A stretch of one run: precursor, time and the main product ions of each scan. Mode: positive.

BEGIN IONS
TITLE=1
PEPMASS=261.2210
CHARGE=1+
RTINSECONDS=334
203.179 87
187.148 64
161.132 53
159.116 45
147.117 70
135.117 84
133.101 51
121.101 100
119.085 48
109.101 48
107.086 79
95.086 87
93.070 63
81.070 76
END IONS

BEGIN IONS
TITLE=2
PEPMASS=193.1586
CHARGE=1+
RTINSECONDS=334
193.158 73
175.148 60
137.096 19
135.117 47
133.101 26
123.117 31
119.085 30
109.065 100
107.086 36
95.086 23
95.049 29
93.070 26
71.050 20
69.070 24
END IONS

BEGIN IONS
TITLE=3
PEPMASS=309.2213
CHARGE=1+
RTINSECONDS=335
309.222 55
157.101 41
145.101 51
133.101 50
131.086 38
121.101 100
119.086 75
107.086 52
105.070 64
95.086 53
95.050 53
93.070 84
81.070 44
69.071 37
END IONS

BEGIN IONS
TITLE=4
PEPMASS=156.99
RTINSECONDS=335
133.975 23
125.003 23
115.964 100
106.992 15
97.008 7
92.949 10
74.938 30
END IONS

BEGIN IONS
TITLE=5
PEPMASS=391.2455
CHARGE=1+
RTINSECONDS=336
391.246 100
150.027 3
149.024 65
71.086 10
57.071 9
END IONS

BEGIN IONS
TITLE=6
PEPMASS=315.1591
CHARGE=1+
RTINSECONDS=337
199.075 12
169.122 35
151.112 100
133.101 9
123.117 17
111.081 58
109.101 11
107.086 30
99.044 18
97.065 18
83.086 28
81.070 16
69.070 20
55.055 18
END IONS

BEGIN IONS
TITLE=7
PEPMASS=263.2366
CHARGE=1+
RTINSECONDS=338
263.237 23
245.226 23
133.101 21
123.117 26
121.101 25
109.101 64
107.086 17
95.086 99
93.070 22
83.086 22
81.070 100
69.070 18
67.055 57
57.071 19
END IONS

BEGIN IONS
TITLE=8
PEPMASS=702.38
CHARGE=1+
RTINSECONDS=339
702.375 70
541.326 7
540.322 52
539.319 100
347.094 8
END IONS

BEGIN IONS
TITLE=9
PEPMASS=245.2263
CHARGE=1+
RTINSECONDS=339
245.226 100
175.148 46
163.148 43
161.132 81
147.117 53
133.101 79
121.101 63
119.086 41
109.101 31
107.086 34
95.086 56
93.070 39
81.070 47
67.055 36
END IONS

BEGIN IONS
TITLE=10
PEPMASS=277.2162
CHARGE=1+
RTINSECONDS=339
277.216 20
149.132 37
147.117 21
135.117 85
133.101 23
121.101 78
109.101 24
107.086 77
95.086 42
93.070 100
81.070 48
79.055 55
69.070 21
67.055 38
END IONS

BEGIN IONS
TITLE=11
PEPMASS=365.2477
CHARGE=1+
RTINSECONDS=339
365.247 55
197.133 49
159.117 58
157.101 63
145.101 100
133.101 63
131.085 52
121.101 99
119.086 95
109.101 69
107.086 78
105.070 51
95.086 90
93.070 55
END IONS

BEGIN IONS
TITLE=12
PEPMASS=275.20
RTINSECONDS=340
275.200 67
147.117 48
145.101 22
133.101 100
131.086 22
121.101 20
119.086 67
107.086 31
105.070 67
95.086 26
93.070 26
91.055 39
81.070 29
79.055 20
END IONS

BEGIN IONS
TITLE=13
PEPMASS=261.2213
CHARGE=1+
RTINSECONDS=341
261.221 62
243.211 96
173.132 43
147.117 42
145.101 41
135.117 58
131.085 46
121.101 72
107.086 79
95.086 77
93.070 100
81.070 69
79.055 59
67.055 43
END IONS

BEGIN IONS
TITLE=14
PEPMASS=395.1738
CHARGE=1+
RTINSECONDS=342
312.120 7
311.117 58
182.154 18
98.097 100
END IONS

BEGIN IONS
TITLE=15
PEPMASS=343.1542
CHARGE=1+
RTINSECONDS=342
166.094 6
165.091 100
137.096 16
123.081 6
121.101 11
119.086 16
109.101 5
105.070 18
95.050 6
93.070 16
81.034 13
79.055 7
END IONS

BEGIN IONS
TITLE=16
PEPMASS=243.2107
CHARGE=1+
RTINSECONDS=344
243.211 100
187.148 21
173.133 34
161.133 39
159.117 24
147.117 28
145.101 29
135.117 18
133.101 25
131.086 24
121.101 23
109.101 17
95.086 17
81.070 17
END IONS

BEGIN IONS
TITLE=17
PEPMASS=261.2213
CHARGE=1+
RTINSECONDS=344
261.221 50
243.211 45
163.148 42
149.132 58
147.117 31
135.117 70
121.101 87
109.101 42
107.086 82
95.086 71
93.070 100
81.070 79
79.055 55
67.055 57
END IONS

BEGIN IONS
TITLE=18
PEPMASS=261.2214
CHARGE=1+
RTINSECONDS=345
261.221 61
243.210 55
163.148 46
149.132 56
145.101 31
135.117 72
121.101 91
109.101 35
107.086 81
95.086 58
93.070 100
81.070 72
79.055 51
67.055 45
END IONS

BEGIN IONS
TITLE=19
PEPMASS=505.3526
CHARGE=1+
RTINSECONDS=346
189.112 23
135.117 24
125.096 93
121.101 31
109.101 29
107.086 55
97.101 100
95.086 40
93.070 44
83.086 42
81.070 53
79.055 34
67.055 48
55.055 35
END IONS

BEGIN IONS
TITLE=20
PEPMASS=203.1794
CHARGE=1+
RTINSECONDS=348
203.179 90
175.148 18
161.132 39
147.117 100
133.101 50
121.101 22
119.086 40
109.101 47
107.086 25
105.070 75
95.086 49
91.054 11
81.070 28
69.070 16
END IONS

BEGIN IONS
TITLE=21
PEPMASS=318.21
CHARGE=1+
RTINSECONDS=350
318.210 100
251.998 10
225.158 18
199.133 17
119.086 11
109.101 14
105.069 10
95.085 10
81.070 13
71.104 8
69.070 16
60.045 11
END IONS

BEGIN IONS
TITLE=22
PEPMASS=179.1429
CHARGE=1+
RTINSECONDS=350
179.143 79
161.132 24
133.101 31
119.086 41
105.070 30
97.065 42
95.086 87
93.070 47
91.055 44
83.049 41
81.070 100
79.055 58
67.055 85
55.055 24
END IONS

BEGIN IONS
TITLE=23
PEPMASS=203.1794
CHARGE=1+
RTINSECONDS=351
203.179 100
175.148 16
161.132 29
147.117 99
133.101 41
121.101 19
119.086 32
109.101 40
107.086 27
105.070 51
95.086 52
93.070 12
84.960 12
81.070 27
END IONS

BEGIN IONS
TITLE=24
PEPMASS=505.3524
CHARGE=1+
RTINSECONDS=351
227.127 26
135.117 28
125.096 96
121.101 31
109.101 34
107.086 46
97.101 100
95.086 40
93.070 45
83.086 42
81.070 51
79.055 28
67.055 49
55.055 33
END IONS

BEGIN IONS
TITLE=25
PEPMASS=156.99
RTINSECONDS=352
133.975 24
125.002 16
115.964 100
106.992 11
97.008 5
92.948 11
74.938 30
END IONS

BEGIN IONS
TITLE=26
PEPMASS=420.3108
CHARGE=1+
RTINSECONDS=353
160.097 11
142.086 73
114.091 6
96.081 100
69.070 15
55.055 10
END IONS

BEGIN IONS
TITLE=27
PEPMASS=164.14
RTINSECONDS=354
164.143 100
131.974 17
113.964 58
107.086 3
95.049 3
90.948 6
72.938 17
END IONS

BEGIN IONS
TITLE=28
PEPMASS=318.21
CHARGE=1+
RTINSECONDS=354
318.210 100
306.731 56
268.233 57
223.818 54
216.152 57
170.205 45
121.101 58
119.085 68
109.101 80
107.085 47
95.086 88
91.054 55
69.070 55
67.055 48
END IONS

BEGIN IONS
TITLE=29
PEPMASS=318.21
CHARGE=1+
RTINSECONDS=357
318.212 100
300.913 6
219.092 6
135.116 7
121.101 7
107.085 5
107.011 5
90.907 5
67.055 6
END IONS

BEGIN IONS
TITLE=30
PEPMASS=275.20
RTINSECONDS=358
275.200 10
192.146 9
191.143 100
181.122 7
147.117 8
135.080 12
133.101 7
123.080 8
119.086 7
111.081 23
105.070 7
95.086 6
93.070 8
69.070 6
END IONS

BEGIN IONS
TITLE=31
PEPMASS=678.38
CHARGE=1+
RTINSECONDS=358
678.375 65
517.325 5
516.322 44
515.319 100
347.094 6
END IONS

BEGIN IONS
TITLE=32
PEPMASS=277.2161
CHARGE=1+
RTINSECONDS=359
277.216 52
151.111 41
109.101 42
107.086 71
105.070 38
95.086 38
95.049 65
93.070 100
81.070 81
81.034 72
79.055 64
69.070 67
67.055 85
55.055 40
END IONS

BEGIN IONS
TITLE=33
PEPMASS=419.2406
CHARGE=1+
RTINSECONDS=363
335.182 8
318.175 12
317.172 100
235.977 5
137.060 17
END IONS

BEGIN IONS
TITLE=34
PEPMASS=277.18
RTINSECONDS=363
149.132 15
147.117 15
137.060 100
135.117 27
133.101 13
121.101 28
107.086 40
105.070 13
95.086 21
93.070 64
81.070 37
79.055 35
69.070 21
67.055 23
END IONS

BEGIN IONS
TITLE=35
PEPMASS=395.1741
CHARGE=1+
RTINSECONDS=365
312.120 6
311.117 54
182.154 16
99.100 4
98.097 100
END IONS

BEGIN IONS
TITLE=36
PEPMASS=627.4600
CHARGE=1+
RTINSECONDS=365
147.117 32
133.101 33
121.101 49
119.086 38
109.101 40
107.086 56
105.070 45
95.086 78
93.070 65
91.054 36
81.070 100
79.055 62
69.070 32
67.055 94
END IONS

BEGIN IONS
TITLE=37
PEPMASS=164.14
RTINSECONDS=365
164.143 100
131.974 14
116.972 2
113.964 47
90.948 6
72.938 12
END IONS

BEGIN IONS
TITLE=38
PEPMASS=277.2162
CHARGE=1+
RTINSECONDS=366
277.217 21
149.132 26
137.060 60
135.117 50
133.101 20
121.101 58
107.086 65
95.086 40
93.070 100
81.070 41
79.055 48
69.070 27
67.055 32
55.055 19
END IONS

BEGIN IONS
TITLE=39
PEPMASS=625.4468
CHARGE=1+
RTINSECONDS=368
145.101 52
133.101 46
121.101 51
119.086 49
109.101 50
107.086 59
105.070 47
95.086 97
93.070 82
91.054 42
81.070 100
79.055 57
69.070 45
67.055 87
END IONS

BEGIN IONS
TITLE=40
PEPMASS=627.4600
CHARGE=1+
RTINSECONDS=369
147.117 41
133.101 39
121.101 45
119.086 46
109.101 42
107.086 55
105.070 41
95.086 76
93.070 69
91.055 41
81.070 100
79.055 42
69.070 42
67.055 77
END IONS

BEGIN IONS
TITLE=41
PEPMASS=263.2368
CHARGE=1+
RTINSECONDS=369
263.236 23
245.226 22
161.132 16
147.117 17
133.101 21
123.117 25
121.101 22
109.101 63
95.086 100
93.070 21
83.086 21
81.070 96
69.070 18
67.055 63
END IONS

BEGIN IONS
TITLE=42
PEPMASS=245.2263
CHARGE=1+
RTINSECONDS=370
245.226 100
175.148 52
163.148 43
161.132 86
149.132 31
147.117 55
133.101 77
121.101 68
119.086 44
107.086 44
95.086 65
93.070 49
81.070 54
67.055 37
END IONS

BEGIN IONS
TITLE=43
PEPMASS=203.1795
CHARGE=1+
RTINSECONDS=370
203.179 100
175.148 11
161.132 19
147.117 43
133.101 23
123.117 8
121.101 18
119.086 22
109.101 39
107.086 34
105.070 22
95.086 53
93.070 15
81.070 19
END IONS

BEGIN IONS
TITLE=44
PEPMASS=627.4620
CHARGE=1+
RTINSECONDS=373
147.117 36
145.101 38
133.101 44
121.101 51
119.085 36
109.101 44
107.086 59
105.070 46
95.086 83
93.070 71
81.070 100
79.055 45
69.070 42
67.055 78
END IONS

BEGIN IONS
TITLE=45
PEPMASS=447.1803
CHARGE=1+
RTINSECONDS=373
298.115 6
297.112 14
294.121 4
293.117 9
265.122 4
265.086 8
261.090 5
233.096 5
163.075 5
161.059 12
137.060 7
106.037 14
105.034 100
95.049 5
END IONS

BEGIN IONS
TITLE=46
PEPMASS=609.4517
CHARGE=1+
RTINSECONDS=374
197.132 49
183.117 50
171.116 54
159.117 48
145.101 46
133.101 45
119.086 54
109.101 54
107.086 53
95.086 96
93.070 53
81.070 100
69.070 52
67.055 73
END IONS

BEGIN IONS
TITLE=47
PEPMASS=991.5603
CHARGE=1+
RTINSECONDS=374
991.560 33
829.506 15
769.361 11
698.344 25
697.340 100
587.269 6
536.291 7
535.287 36
533.219 5
405.136 21
365.105 5
363.089 5
347.095 16
85.028 5
END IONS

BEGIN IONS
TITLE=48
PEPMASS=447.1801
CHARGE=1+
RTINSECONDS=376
297.112 17
293.116 9
265.120 4
265.085 8
261.090 5
233.096 6
163.075 5
161.059 12
151.075 4
137.059 11
135.044 4
106.037 5
105.034 100
95.049 4
END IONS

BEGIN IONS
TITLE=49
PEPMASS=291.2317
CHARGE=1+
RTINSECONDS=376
149.132 51
135.117 94
133.101 21
121.101 81
119.086 21
109.101 23
107.086 78
105.070 18
95.086 47
93.070 100
81.070 58
79.055 63
69.070 23
67.055 32
END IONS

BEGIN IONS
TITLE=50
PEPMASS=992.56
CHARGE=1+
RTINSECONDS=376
992.562 26
830.509 10
829.504 11
769.362 9
699.349 9
698.343 60
697.340 100
536.291 19
535.287 40
405.136 28
365.105 6
363.088 5
347.094 21
91.038 6
END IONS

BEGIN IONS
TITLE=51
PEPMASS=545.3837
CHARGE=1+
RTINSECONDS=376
147.117 79
123.117 39
121.101 44
119.086 34
109.101 21
107.086 42
105.070 32
95.086 50
93.070 47
91.055 26
81.070 100
79.055 32
69.070 23
67.055 50
END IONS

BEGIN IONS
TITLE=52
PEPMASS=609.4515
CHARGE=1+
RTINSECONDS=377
609.451 55
197.132 65
183.117 63
171.117 54
169.101 55
157.101 60
145.101 53
133.101 53
109.101 57
95.086 99
93.070 63
81.070 100
69.070 55
67.055 74
END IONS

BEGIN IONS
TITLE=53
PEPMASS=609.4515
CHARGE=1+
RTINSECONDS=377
197.132 47
183.117 48
171.116 55
157.101 47
145.101 46
121.101 44
119.086 51
109.101 59
107.086 53
95.086 81
93.070 55
81.070 100
69.070 44
67.055 69
END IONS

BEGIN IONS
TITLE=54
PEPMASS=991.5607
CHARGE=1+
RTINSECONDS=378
991.560 32
829.508 13
769.363 10
698.344 23
697.340 100
536.291 7
535.288 37
405.137 22
365.104 4
347.095 16
91.038 4
END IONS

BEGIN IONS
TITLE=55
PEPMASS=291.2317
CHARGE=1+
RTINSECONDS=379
149.132 45
147.117 16
135.117 84
133.101 18
121.101 71
119.086 20
109.101 24
107.086 71
95.086 41
93.070 100
81.070 55
79.055 51
69.070 19
67.055 33
END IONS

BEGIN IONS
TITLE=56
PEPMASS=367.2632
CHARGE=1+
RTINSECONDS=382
161.096 46
159.117 50
157.101 56
145.101 79
133.101 77
131.085 67
121.101 58
119.086 100
109.101 50
107.086 73
105.070 69
95.086 62
93.070 71
81.070 53
END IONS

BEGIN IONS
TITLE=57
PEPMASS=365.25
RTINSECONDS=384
159.117 52
157.101 61
145.101 79
133.101 55
131.085 46
121.101 73
119.086 100
109.101 69
107.086 66
105.070 46
95.086 66
93.070 48
81.070 53
71.050 47
END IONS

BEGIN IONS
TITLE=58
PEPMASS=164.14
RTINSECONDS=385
164.143 100
131.974 15
113.964 51
107.085 2
90.948 5
72.938 13
END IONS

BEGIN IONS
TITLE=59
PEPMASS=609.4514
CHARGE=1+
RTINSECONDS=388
159.117 53
145.101 87
133.101 47
131.085 44
121.101 47
119.085 59
107.086 64
105.070 42
95.086 94
93.070 80
81.070 100
79.055 59
69.070 39
67.055 75
END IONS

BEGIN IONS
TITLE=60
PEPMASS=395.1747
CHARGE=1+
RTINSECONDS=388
312.120 6
311.117 52
182.154 19
98.097 100
END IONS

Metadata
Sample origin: Euphorbiaceae
MS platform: Q-Exactive Plus
Preparation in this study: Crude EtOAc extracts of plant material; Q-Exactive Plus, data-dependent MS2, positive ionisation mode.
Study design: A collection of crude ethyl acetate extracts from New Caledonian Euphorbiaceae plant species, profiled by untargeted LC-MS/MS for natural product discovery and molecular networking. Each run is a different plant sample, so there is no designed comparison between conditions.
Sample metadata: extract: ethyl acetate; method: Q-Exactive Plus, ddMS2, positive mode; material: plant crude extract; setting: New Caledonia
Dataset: New Caledonian Euphorbiaceae part1
MassIVE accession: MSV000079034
